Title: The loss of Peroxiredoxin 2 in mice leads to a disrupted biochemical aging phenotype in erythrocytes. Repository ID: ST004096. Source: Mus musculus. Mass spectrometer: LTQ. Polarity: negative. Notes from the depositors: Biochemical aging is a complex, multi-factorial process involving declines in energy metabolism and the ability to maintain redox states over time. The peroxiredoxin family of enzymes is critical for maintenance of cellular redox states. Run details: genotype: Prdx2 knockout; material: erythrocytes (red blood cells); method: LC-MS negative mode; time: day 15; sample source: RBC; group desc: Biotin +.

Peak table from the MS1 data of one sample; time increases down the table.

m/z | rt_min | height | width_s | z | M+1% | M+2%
806.9 | 4.07 | 9.1e2 | 2 | - | - | -
154.3 | 4.08 | 2.6e3 | 4 | - | - | -
717.8 | 4.08 | 1.9e3 | 2 | - | - | -
142.3 | 4.08 | 1.7e3 | 4 | - | - | -
345.5 | 4.08 | 1.7e3 | 3 | - | - | -
340.8 | 4.08 | 1.6e3 | 4 | - | - | -
935.2 | 4.08 | 1.6e3 | 3 | - | - | -
437.1 | 4.08 | 1.5e3 | 6 | - | - | -
623.9 | 4.08 | 1.4e3 | 3 | - | - | -
580.6 | 4.08 | 1.2e3 | 3 | - | - | -
514.4 | 4.08 | 1.1e3 | 4 | - | - | -
642.1 | 4.08 | 1.1e3 | 2 | - | - | -
609.9 | 4.08 | 1.1e3 | 4 | - | - | -
366.2 | 4.08 | 1.1e3 | 2 | - | - | -
240.2 | 4.08 | 9.6e2 | 7 | - | - | -
306.1 | 4.08 | 9.6e2 | 2 | - | - | -
266.3 | 4.08 | 2.0e3 | 3 | - | - | -
339.1 | 4.08 | 1.5e3 | 5 | - | - | -
399.8 | 4.08 | 1.4e3 | 3 | - | - | -
338.2 | 4.08 | 1.1e3 | 4 | - | - | -
363.0 | 4.08 | 1.0e3 | 3 | - | - | -
440.1 | 4.09 | 1.8e3 | 3 | - | - | -
268.3 | 4.09 | 1.7e3 | 4 | - | - | -
329.2 | 4.09 | 1.5e3 | 9 | - | - | -
372.2 | 4.09 | 1.4e3 | 8 | - | - | -
460.7 | 4.09 | 1.1e3 | 7 | - | - | -
493.4 | 4.09 | 1.1e3 | 3 | - | - | -
374.6 | 4.09 | 1.0e3 | 8 | - | - | -
448.0 | 4.09 | 1.0e3 | 2 | - | - | -
626.3 | 4.10 | 4.6e3 | 4 | - | - | -
271.1 | 4.10 | 2.5e3 | 4 | - | - | -
274.9 | 4.10 | 2.0e3 | 3 | - | - | -
302.8 | 4.10 | 1.7e3 | 4 | - | - | -
649.3 | 4.10 | 1.4e3 | 7 | - | - | -
607.1 | 4.10 | 1.0e3 | 4 | - | - | -
313.1 | 4.11 | 7.2e3 | 3 | - | - | -
532.9 | 4.11 | 2.2e3 | 2 | - | - | -
747.4 | 4.11 | 1.0e3 | 4 | 1 | 72 | -
498.8 | 4.11 | 9.9e2 | 4 | - | - | -
531.9 | 4.11 | 9.6e2 | 4 | - | - | -
587.8 | 4.11 | 7.4e3 | 2 | 1 | 24 | -
664.3 | 4.11 | 1.9e3 | 3 | - | - | -
376.6 | 4.11 | 1.4e3 | 5 | - | - | -
300.6 | 4.11 | 1.4e3 | 3 | - | - | -
590.1 | 4.11 | 1.3e3 | 2 | - | - | -
633.2 | 4.11 | 1.1e3 | 2 | - | - | -
246.1 | 4.12 | 1.9e3 | 6 | - | - | -
293.2 | 4.12 | 1.7e3 | 4 | - | - | -
627.3 | 4.12 | 1.2e3 | 4 | - | - | -
606.2 | 4.13 | 5.0e3 | 4 | - | - | -
648.3 | 4.13 | 2.2e3 | 4 | - | - | -
809.8 | 4.14 | 9.8e2 | 3 | - | - | -
281.1 | 4.14 | 9.2e3 | 3 | - | - | -
342.8 | 4.14 | 1.7e3 | 3 | - | - | -
344.0 | 4.14 | 1.1e3 | 6 | - | - | -
362.5 | 4.14 | 1.0e3 | 9 | - | - | -
482.3 | 4.14 | 1.0e3 | 2 | - | - | -
416.9 | 4.15 | 1.5e3 | 9 | - | - | -
564.9 | 4.15 | 1.1e3 | 4 | - | - | -
329.5 | 4.16 | 1.3e3 | 3 | - | - | -
346.0 | 4.16 | 1.2e3 | 9 | - | - | -
520.9 | 4.16 | 1.1e3 | 4 | - | - | -
162.1 | 4.17 | 3.0e3 | 6 | - | - | -
333.5 | 4.17 | 2.6e3 | 7 | - | - | -
350.5 | 4.17 | 1.5e3 | 13 | - | - | -
477.7 | 4.17 | 1.2e3 | 3 | - | - | -
315.9 | 4.17 | 1.2e3 | 2 | - | - | -
355.9 | 4.17 | 1.1e3 | 2 | - | - | -
448.6 | 4.17 | 1.1e3 | 2 | - | - | -
500.2 | 4.17 | 9.4e2 | 2 | - | - | -
243.0 | 4.17 | 3.2e3 | 5 | - | - | -
489.0 | 4.17 | 9.1e2 | 5 | - | - | -
418.3 | 4.18 | 2.8e3 | 17 | - | - | -
428.9 | 4.18 | 1.2e3 | 6 | - | - | -
407.9 | 4.18 | 1.1e3 | 2 | - | - | -
486.9 | 4.18 | 1.1e3 | 4 | - | - | -
442.7 | 4.18 | 1.0e3 | 5 | - | - | -
445.0 | 4.19 | 1.2e3 | 2 | - | - | -
308.9 | 4.19 | 1.2e3 | 9 | - | - | -
512.7 | 4.19 | 1.2e3 | 2 | - | - | -
480.3 | 4.19 | 1.1e3 | 5 | - | - | -
366.0 | 4.19 | 1.0e3 | 4 | - | - | -
348.3 | 4.19 | 9.9e2 | 6 | - | - | -
132.3 | 4.20 | 4.4e3 | 11 | - | - | -
286.7 | 4.20 | 2.3e3 | 9 | 1 | 30 | -
500.6 | 4.20 | 1.7e3 | 2 | - | - | -
398.8 | 4.20 | 1.3e3 | 8 | - | - | -
409.0 | 4.20 | 1.0e3 | 3 | - | - | -
475.8 | 4.20 | 1.0e3 | 13 | - | - | -
313.2 | 4.20 | 4.1e3 | 4 | - | - | -
429.6 | 4.20 | 1.4e3 | 8 | - | - | -
439.6 | 4.20 | 1.3e3 | 5 | - | - | -
327.3 | 4.20 | 1.2e3 | 9 | - | - | -
478.6 | 4.20 | 1.0e3 | 3 | - | - | -
524.3 | 4.21 | 2.1e3 | 4 | 1 | 33 | -
396.4 | 4.21 | 1.9e3 | 7 | - | - | -
194.3 | 4.21 | 1.9e3 | 10 | - | - | -
503.3 | 4.21 | 1.7e3 | 5 | - | - | -
433.0 | 4.21 | 1.5e3 | 4 | - | - | -
408.6 | 4.21 | 9.7e2 | 6 | - | - | -
395.6 | 4.22 | 1.5e3 | 8 | - | - | -
331.5 | 4.22 | 9.7e2 | 15 | - | - | -
242.4 | 4.23 | 2.4e3 | 5 | - | - | -
606.7 | 4.23 | 1.3e3 | 3 | - | - | -
375.3 | 4.23 | 1.3e3 | 3 | - | - | -
434.4 | 4.23 | 1.2e3 | 5 | - | - | -
324.1 | 4.23 | 9.9e2 | 5 | - | - | -
224.1 | 4.23 | 9.8e2 | 12 | - | - | -
529.6 | 4.23 | 9.1e2 | 5 | - | - | -
677.7 | 4.23 | 9.1e2 | 2 | - | - | -
435.6 | 4.23 | 1.2e3 | 6 | - | - | -
363.4 | 4.23 | 1.2e3 | 3 | - | - | -
384.5 | 4.23 | 1.2e3 | 4 | - | - | -
280.5 | 4.23 | 1.1e3 | 12 | - | - | -
300.2 | 4.23 | 1.0e3 | 3 | - | - | -
455.6 | 4.23 | 1.0e3 | 10 | - | - | -
303.2 | 4.23 | 9.5e2 | 3 | - | - | -
264.9 | 4.24 | 1.9e3 | 3 | - | - | -
342.8 | 4.24 | 1.4e3 | 6 | - | - | -
378.7 | 4.24 | 1.4e3 | 4 | - | - | -
236.3 | 4.24 | 1.1e3 | 8 | - | - | -
345.7 | 4.24 | 1.0e3 | 7 | - | - | -
489.7 | 4.24 | 1.0e3 | 5 | - | - | -
454.3 | 4.24 | 1.0e3 | 4 | - | - | -
525.9 | 4.24 | 9.5e2 | 3 | - | - | -
268.2 | 4.24 | 9.4e2 | 8 | - | - | -
463.4 | 4.24 | 9.2e2 | 6 | - | - | -
351.3 | 4.24 | 9.1e2 | 4 | - | - | -
502.2 | 4.25 | 3.9e3 | 7 | - | - | -
407.6 | 4.25 | 1.9e3 | 3 | - | - | -
348.5 | 4.25 | 1.5e3 | 4 | - | - | -
420.6 | 4.25 | 1.3e3 | 8 | - | - | -
433.6 | 4.25 | 1.1e3 | 5 | - | - | -
608.2 | 4.25 | 1.0e3 | 3 | - | - | -
418.5 | 4.26 | 3.0e3 | 7 | - | - | -
328.6 | 4.26 | 2.0e3 | 9 | - | - | -
307.1 | 4.26 | 1.1e3 | 4 | - | - | -
520.4 | 4.26 | 1.1e3 | 7 | - | - | -
386.7 | 4.26 | 1.1e3 | 12 | - | - | -
410.8 | 4.26 | 1.0e3 | 5 | - | - | -
367.5 | 4.26 | 1.3e3 | 9 | - | - | -
441.6 | 4.26 | 1.1e3 | 12 | - | - | -
350.0 | 4.26 | 1.0e3 | 10 | - | - | -
605.2 | 4.26 | 1.0e3 | 4 | - | - | -
253.2 | 4.27 | 9.9e3 | 2 | - | - | -
462.0 | 4.27 | 1.4e3 | 2 | - | - | -
344.4 | 4.27 | 1.3e3 | 3 | - | - | -
461.0 | 4.27 | 1.3e3 | 4 | - | - | -
474.6 | 4.27 | 1.2e3 | 7 | - | - | -
301.1 | 4.27 | 1.2e3 | 10 | - | - | -
610.1 | 4.27 | 9.5e2 | 4 | - | - | -
576.2 | 4.27 | 9.4e2 | 3 | - | - | -
267.0 | 4.28 | 1.8e3 | 8 | - | - | -
493.1 | 4.28 | 1.5e3 | 2 | - | - | -
451.7 | 4.28 | 1.5e3 | 5 | - | - | -
562.9 | 4.28 | 1.3e3 | 3 | - | - | -
612.3 | 4.28 | 1.3e3 | 2 | - | - | -
534.9 | 4.28 | 1.3e3 | 4 | - | - | -
274.5 | 4.28 | 1.2e3 | 4 | - | - | -
506.8 | 4.28 | 1.1e3 | 11 | - | - | -
419.4 | 4.28 | 9.5e2 | 7 | - | - | -
197.1 | 4.29 | 5.0e3 | 3 | - | - | -
416.8 | 4.29 | 1.7e3 | 6 | - | - | -
523.8 | 4.29 | 1.3e3 | 9 | - | - | -
287.1 | 4.29 | 1.3e3 | 4 | - | - | -
629.4 | 4.29 | 1.1e3 | 2 | - | - | -
397.2 | 4.29 | 1.0e3 | 3 | - | - | -
415.7 | 4.29 | 9.7e2 | 9 | - | - | -
452.7 | 4.29 | 9.3e2 | 9 | - | - | -
459.4 | 4.29 | 9.3e2 | 9 | - | - | -
484.6 | 4.30 | 2.1e3 | 10 | - | - | -
439.5 | 4.30 | 1.1e3 | 3 | - | - | -
412.9 | 4.30 | 1.1e3 | 7 | - | - | -
478.7 | 4.30 | 1.1e3 | 4 | - | - | -
531.8 | 4.30 | 1.1e3 | 2 | 1 | 42 | -
540.2 | 4.30 | 1.0e3 | 9 | - | - | -
273.0 | 4.30 | 1.6e3 | 12 | - | - | -
403.8 | 4.30 | 1.1e3 | 6 | - | - | -
553.9 | 4.30 | 9.6e2 | 3 | - | - | -
490.6 | 4.30 | 9.3e2 | 4 | - | - | -
127.1 | 4.31 | 4.1e3 | 6 | - | - | -
440.3 | 4.31 | 3.9e3 | 6 | - | - | -
411.8 | 4.31 | 1.1e3 | 7 | - | - | -
237.1 | 4.32 | 2.7e3 | 3 | - | - | -
636.2 | 4.32 | 1.4e3 | 3 | - | - | -
326.0 | 4.32 | 1.1e3 | 6 | - | - | -
657.4 | 4.32 | 1.0e3 | 3 | - | - | -
388.9 | 4.32 | 9.2e2 | 4 | - | - | -
502.7 | 4.33 | 2.1e3 | 5 | - | - | -
387.6 | 4.33 | 1.6e3 | 3 | - | - | -
415.4 | 4.33 | 1.3e3 | 5 | - | - | -
345.1 | 4.33 | 1.3e3 | 6 | - | - | -
238.1 | 4.33 | 9.4e2 | 14 | - | - | -
365.4 | 4.33 | 1.7e3 | 2 | - | - | -
343.1 | 4.33 | 1.1e3 | 7 | - | - | -
105.9 | 4.34 | 3.5e3 | 2 | - | - | -
416.2 | 4.34 | 3.2e3 | 3 | - | - | -
272.2 | 4.34 | 1.4e3 | 7 | - | - | -
300.7 | 4.34 | 1.2e3 | 3 | - | - | -
498.5 | 4.34 | 1.1e3 | 6 | - | - | -
